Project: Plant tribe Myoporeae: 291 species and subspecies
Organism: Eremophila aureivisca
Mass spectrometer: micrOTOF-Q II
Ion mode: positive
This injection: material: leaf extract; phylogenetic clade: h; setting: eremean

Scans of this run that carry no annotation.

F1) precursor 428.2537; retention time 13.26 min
95.0494 650
113.0958 834
175.1474 334
191.1411 495
201.1276 999
202.1299 225
219.1405 507
237.1478 424
255.1626 312
269.1895 254
297.1746 650
315.1959 415
333.2032 251
375.2171 401

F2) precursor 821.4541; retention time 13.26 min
113.0976 176
175.1466 122
237.1560 84
255.1622 88
297.1779 328
298.1761 82
309.1700 203
315.1910 197
333.2031 243
357.2017 202
375.2158 999
376.2212 259
377.2188 90
393.2246 571

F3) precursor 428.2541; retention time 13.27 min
95.0497 570
113.0955 599
133.1018 216
175.1458 232
191.1420 651
201.1277 999
219.1383 515
237.1456 324
269.1923 203
297.1764 625
298.1779 251
315.1950 523
333.2046 197
375.2194 330

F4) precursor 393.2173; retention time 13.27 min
95.0523 380
119.0873 200
133.0996 475
173.1299 221
175.1521 317
191.1422 876
192.1414 158
201.1288 540
219.1400 783
220.1419 133
297.1727 492
298.1689 148
376.2583 999
377.2638 218

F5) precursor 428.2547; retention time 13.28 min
95.0485 418
95.0856 183
113.0961 724
119.0850 226
133.1022 236
175.1511 212
191.1457 418
201.1294 999
219.1387 389
237.1464 556
269.1890 265
297.1749 798
315.1942 548
375.2138 414

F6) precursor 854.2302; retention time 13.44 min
131.0491 999
131.0950 26
132.0553 70
271.0607 52
419.1122 656
419.2525 29
420.1280 151
421.1196 34
749.3477 26

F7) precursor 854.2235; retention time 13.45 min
131.0493 999
132.0580 129
419.1144 805
420.1179 187
421.1226 48
647.7362 28
783.4241 30

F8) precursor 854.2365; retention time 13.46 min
131.0132 34
131.0495 999
132.0501 75
132.0760 46
210.9504 25
271.0629 30
349.1977 27
419.1141 545
420.1143 220
421.1106 50
421.1588 45
436.2361 26
647.1839 28

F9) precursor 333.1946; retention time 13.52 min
79.0562 184
91.0575 194
95.0850 215
105.0686 444
119.0851 204
121.1011 299
145.1029 999
147.0794 166
147.1142 184
161.1333 484
163.1115 297
179.1409 169
191.1054 431
207.1355 187

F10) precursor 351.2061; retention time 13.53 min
91.0520 251
105.0695 427
121.1004 231
133.1001 153
135.1203 144
145.1012 588
151.0753 140
161.1321 218
163.1113 196
173.0977 141
179.1447 277
191.1063 999
192.1076 118
207.1367 183

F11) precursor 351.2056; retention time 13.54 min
91.0544 197
105.0693 405
121.1000 237
135.1181 160
145.1000 687
146.1052 161
161.1319 410
163.1102 209
173.0962 159
179.1436 308
191.1065 999
192.1113 127
207.1374 207
297.1854 195

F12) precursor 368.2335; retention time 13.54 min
105.0693 213
107.0844 151
119.0848 121
121.1020 140
135.1157 122
145.1014 550
161.1318 286
163.1137 173
179.1420 480
191.1068 999
207.1363 385
209.1174 136
297.1896 198
315.1952 172
